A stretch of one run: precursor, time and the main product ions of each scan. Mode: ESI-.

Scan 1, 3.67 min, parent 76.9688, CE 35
59.9661 = 3
59.9841 = 4
76.9689 = 100

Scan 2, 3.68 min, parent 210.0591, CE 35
63.9613 = 15
64.9691 = 15
91.0415 = 2
92.0494 = 7
124.9906 = 2
141.0007 = 76
156.0117 = 58
156.0560 = 2
183.0672 = 5
210.0592 = 100

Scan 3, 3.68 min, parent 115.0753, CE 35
55.9133 = 4
71.0126 = 6
71.0491 = 8
73.0395 = 10
91.0258 = 5
97.9302 = 5
115.0753 = 100

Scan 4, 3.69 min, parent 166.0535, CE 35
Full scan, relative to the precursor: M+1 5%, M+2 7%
79.9562 = 47
80.9640 = 4
166.0536 = 100

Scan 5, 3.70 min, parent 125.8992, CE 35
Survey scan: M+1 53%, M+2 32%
60.0442 = 2
62.0677 = 3
68.1012 = 3
119.1168 = 3
125.8989 = 100

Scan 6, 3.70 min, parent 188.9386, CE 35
56.9946 = 96
59.9841 = 20
65.0133 = 2
79.9561 = 3
81.0333 = 3
83.0491 = 10
106.0399 = 2
147.0665 = 5
162.9595 = 4
188.9388 = 100

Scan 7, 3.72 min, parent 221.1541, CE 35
56.9946 = 2
59.9841 = 1
71.0491 = 1
72.9685 = 1
114.9365 = 1
121.0285 = 1
127.0754 = 1
164.0839 = 1
207.1387 = 2
221.1545 = 100

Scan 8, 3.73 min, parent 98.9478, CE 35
82.9530 = 2
98.9479 = 100

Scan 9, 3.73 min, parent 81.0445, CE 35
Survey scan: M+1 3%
64.0181 = 5
65.0134 = 19
66.9438 = 1
81.0447 = 100

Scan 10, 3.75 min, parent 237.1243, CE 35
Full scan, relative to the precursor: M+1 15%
61.9872 = 1
68.0444 = 1
70.9616 = 1
120.9372 = 1
150.1278 = 2
154.0731 = 1
161.1994 = 1
193.1341 = 7
226.2697 = 1
237.1243 = 100

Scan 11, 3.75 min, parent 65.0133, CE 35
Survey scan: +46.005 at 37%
64.0055 = 2
64.9691 = 2
65.0134 = 100

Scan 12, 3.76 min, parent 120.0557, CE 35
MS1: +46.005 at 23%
57.9944 = 3
59.9164 = 3
61.9871 = 7
65.9972 = 5
74.9283 = 4
79.0289 = 4
79.9562 = 5
102.9740 = 3
103.9188 = 4
120.0557 = 100

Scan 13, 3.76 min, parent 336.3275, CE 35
58.0286 = 4
68.0595 = 2
71.0698 = 2
84.9532 = 2
248.1049 = 2
254.9060 = 3
274.8810 = 3
288.0254 = 2
301.1107 = 2
336.3275 = 100

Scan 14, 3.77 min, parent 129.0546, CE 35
57.0334 = 43
59.0126 = 83
62.0389 = 43
63.9573 = 40
111.0440 = 63
129.0547 = 100

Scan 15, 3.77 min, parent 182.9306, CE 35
73.9696 = 27
76.9899 = 59
80.9156 = 43
95.0491 = 28
138.9088 = 37
139.0752 = 47
142.9626 = 30
143.0479 = 38
152.9855 = 100
156.0561 = 76

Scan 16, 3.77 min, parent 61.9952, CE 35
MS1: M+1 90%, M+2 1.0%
60.9920 = 1
61.9872 = 100
61.9952 = 32

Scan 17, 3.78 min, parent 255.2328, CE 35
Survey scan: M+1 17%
255.2330 = 100

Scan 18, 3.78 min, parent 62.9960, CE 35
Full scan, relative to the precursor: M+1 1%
60.9919 = 1
62.9962 = 100

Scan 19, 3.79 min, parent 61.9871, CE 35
60.9919 = 1
61.9872 = 100
61.9952 = 33

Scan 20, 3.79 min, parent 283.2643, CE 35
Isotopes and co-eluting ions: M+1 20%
283.2644 = 100

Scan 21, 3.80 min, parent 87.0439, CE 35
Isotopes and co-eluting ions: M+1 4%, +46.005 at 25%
50.8151 = 1
54.1917 = 1
63.2455 = 2
64.6497 = 2
74.6969 = 2
74.8107 = 2
75.2150 = 1
79.3236 = 2
81.6396 = 1
87.0440 = 100

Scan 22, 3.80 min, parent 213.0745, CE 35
63.9613 = 10
64.9691 = 21
92.0494 = 3
93.0528 = 3
136.0429 = 2
141.0007 = 4
142.0043 = 5
147.1000 = 7
149.1157 = 11
213.0782 = 100

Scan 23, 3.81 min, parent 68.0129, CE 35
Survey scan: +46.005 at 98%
50.0025 = 37
50.7281 = 1
59.9956 = 1
64.5307 = 1
65.4859 = 1
65.9974 = 4
68.0130 = 100

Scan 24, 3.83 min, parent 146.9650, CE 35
53.0280 = 1
61.9872 = 100
71.0490 = 2
71.0838 = 1
76.1038 = 1
81.0747 = 1
105.0449 = 1
106.0400 = 1
119.0240 = 2
120.0555 = 1

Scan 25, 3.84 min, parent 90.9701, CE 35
50.0024 = 59
50.9755 = 3
53.0251 = 4
59.9661 = 14
64.0181 = 14
65.0134 = 7
74.9896 = 91
75.9610 = 14
77.0683 = 4
90.9702 = 100

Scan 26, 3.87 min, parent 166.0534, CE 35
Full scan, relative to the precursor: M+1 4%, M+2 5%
79.9562 = 46
80.9640 = 4
166.0536 = 100

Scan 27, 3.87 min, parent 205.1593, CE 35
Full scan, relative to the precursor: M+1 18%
56.9946 = 7
59.9842 = 2
125.8994 = 1
166.0536 = 4
205.1595 = 100

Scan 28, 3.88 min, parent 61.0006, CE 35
60.9919 = 100

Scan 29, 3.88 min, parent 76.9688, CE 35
59.9661 = 3
59.9841 = 2
76.9689 = 100

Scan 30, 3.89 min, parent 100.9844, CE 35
56.9946 = 100
58.0287 = 34
60.9919 = 53
61.9872 = 27
74.0881 = 29
74.9925 = 27
84.9500 = 27

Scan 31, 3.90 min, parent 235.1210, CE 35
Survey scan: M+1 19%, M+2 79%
177.0914 = 31
190.0993 = 3
207.1385 = 4
216.1025 = 2
217.0868 = 4
217.1102 = 5
218.0946 = 13
220.0978 = 5
220.1468 = 2
235.1213 = 100

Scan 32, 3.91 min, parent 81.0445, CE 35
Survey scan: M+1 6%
64.0181 = 5
65.0133 = 19
81.0446 = 100

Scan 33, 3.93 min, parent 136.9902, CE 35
59.0127 = 2
64.9691 = 4
65.9974 = 2
66.0338 = 2
73.0284 = 3
79.9562 = 27
93.0447 = 100
136.9905 = 26

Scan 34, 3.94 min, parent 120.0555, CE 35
61.9871 = 7
65.0132 = 3
71.0929 = 3
79.0291 = 3
79.9561 = 3
80.9622 = 3
95.1049 = 3
98.0458 = 3
103.9192 = 4
120.0557 = 100

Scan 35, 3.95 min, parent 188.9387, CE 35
56.9946 = 92
59.9841 = 20
79.9562 = 4
83.0126 = 2
83.0491 = 18
106.0400 = 3
145.0497 = 4
147.0669 = 6
162.9594 = 3
188.9389 = 100

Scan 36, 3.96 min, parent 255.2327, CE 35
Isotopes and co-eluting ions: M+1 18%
255.2331 = 100

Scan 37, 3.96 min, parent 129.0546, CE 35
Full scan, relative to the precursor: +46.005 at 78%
59.0785 = 34
65.0133 = 72
83.0490 = 43
111.0442 = 51
129.0547 = 100

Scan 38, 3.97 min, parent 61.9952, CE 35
60.9919 = 1
61.9872 = 100
61.9952 = 32

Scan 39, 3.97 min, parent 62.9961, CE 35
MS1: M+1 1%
60.9919 = 1
62.9962 = 100

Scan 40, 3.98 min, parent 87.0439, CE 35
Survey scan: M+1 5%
57.0798 = 1
65.9044 = 1
78.0927 = 1
87.0440 = 100

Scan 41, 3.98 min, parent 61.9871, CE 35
60.9920 = 1
61.9872 = 100
61.9952 = 32

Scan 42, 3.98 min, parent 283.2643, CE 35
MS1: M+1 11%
283.2644 = 100

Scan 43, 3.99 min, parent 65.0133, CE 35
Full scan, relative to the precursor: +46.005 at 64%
53.0501 = 1
65.0133 = 100

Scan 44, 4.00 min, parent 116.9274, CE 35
73.0283 = 4
90.0086 = 3
99.9247 = 19
111.1254 = 1
116.9275 = 100

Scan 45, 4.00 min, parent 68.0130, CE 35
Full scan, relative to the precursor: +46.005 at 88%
50.0024 = 35
59.5050 = 1
65.9974 = 3
68.0130 = 100

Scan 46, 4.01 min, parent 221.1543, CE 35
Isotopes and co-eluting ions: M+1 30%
56.9946 = 1
59.0127 = 1
80.9638 = 1
121.0288 = 1
127.0752 = 1
164.0835 = 1
177.0909 = 1
205.1234 = 1
207.1384 = 2
221.1544 = 100

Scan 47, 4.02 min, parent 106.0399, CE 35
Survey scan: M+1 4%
59.9954 = 1
64.0181 = 12
65.0133 = 15
79.0289 = 1
106.0400 = 100

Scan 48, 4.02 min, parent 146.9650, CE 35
55.0367 = 1
61.9872 = 100
71.0491 = 1
85.1162 = 1
95.9225 = 1
101.8662 = 1
105.0446 = 3
117.9375 = 1
119.0241 = 2
122.9918 = 1

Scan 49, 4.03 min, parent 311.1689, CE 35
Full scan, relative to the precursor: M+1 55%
56.9946 = 5
73.8854 = 1
166.0537 = 7
183.0116 = 18
184.0190 = 3
188.9388 = 19
204.9129 = 10
206.9495 = 7
224.2816 = 2
311.1688 = 100

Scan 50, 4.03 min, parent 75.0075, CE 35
53.0885 = 3
53.7141 = 3
54.4303 = 4
57.4122 = 4
59.9661 = 24
63.0623 = 4
70.2653 = 3
71.1878 = 4
71.2756 = 4
75.0075 = 100

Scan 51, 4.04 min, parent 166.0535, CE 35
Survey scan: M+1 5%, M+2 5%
79.9562 = 45
80.9640 = 3
166.0536 = 100

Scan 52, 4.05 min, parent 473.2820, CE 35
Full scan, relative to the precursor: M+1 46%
55.0347 = 1
106.9062 = 1
121.9397 = 1
205.1594 = 7
344.7900 = 1
373.4375 = 1
453.8132 = 1
457.2520 = 5
473.2831 = 100

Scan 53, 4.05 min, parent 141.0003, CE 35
62.9261 = 8
63.9613 = 47
73.9885 = 9
74.9926 = 100
92.9661 = 8
99.0550 = 9
141.0008 = 42

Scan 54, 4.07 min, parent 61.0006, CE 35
60.9919 = 100

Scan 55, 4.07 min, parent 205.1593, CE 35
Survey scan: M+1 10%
56.9946 = 7
59.9841 = 2
166.0536 = 4
189.1278 = 1
205.1593 = 100

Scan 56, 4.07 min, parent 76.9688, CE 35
59.9661 = 4
59.9841 = 4
76.9688 = 100

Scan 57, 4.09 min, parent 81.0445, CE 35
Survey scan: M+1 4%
64.0181 = 5
65.0133 = 19
78.9578 = 1
81.0446 = 100

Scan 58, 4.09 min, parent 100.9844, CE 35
56.9946 = 100
58.0287 = 59
60.9920 = 67
74.9929 = 37
84.9500 = 46

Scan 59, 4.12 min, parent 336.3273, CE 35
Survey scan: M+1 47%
58.0286 = 3
71.1025 = 2
124.0821 = 2
221.9440 = 6
254.9070 = 3
272.7685 = 2
274.8809 = 4
318.8874 = 2
336.3276 = 100

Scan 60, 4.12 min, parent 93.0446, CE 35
65.0133 = 7
65.0384 = 4
65.9974 = 4
66.0337 = 9
73.0104 = 8
74.9895 = 2
93.0446 = 100

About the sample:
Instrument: Q Exactive
Study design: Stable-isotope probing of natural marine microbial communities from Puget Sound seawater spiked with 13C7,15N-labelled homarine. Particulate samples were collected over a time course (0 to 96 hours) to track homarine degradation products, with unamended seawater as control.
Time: 6 hours
Treatment: 13C7,15N-labelled homarine
Material: marine particulate matter on filter
Dose: 90 nM
Setting: Puget Sound seawater, 8 m depth, summer
Method: HILIC negative mode DDA
Latitude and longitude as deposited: 48.15 N, 123.01 W
Data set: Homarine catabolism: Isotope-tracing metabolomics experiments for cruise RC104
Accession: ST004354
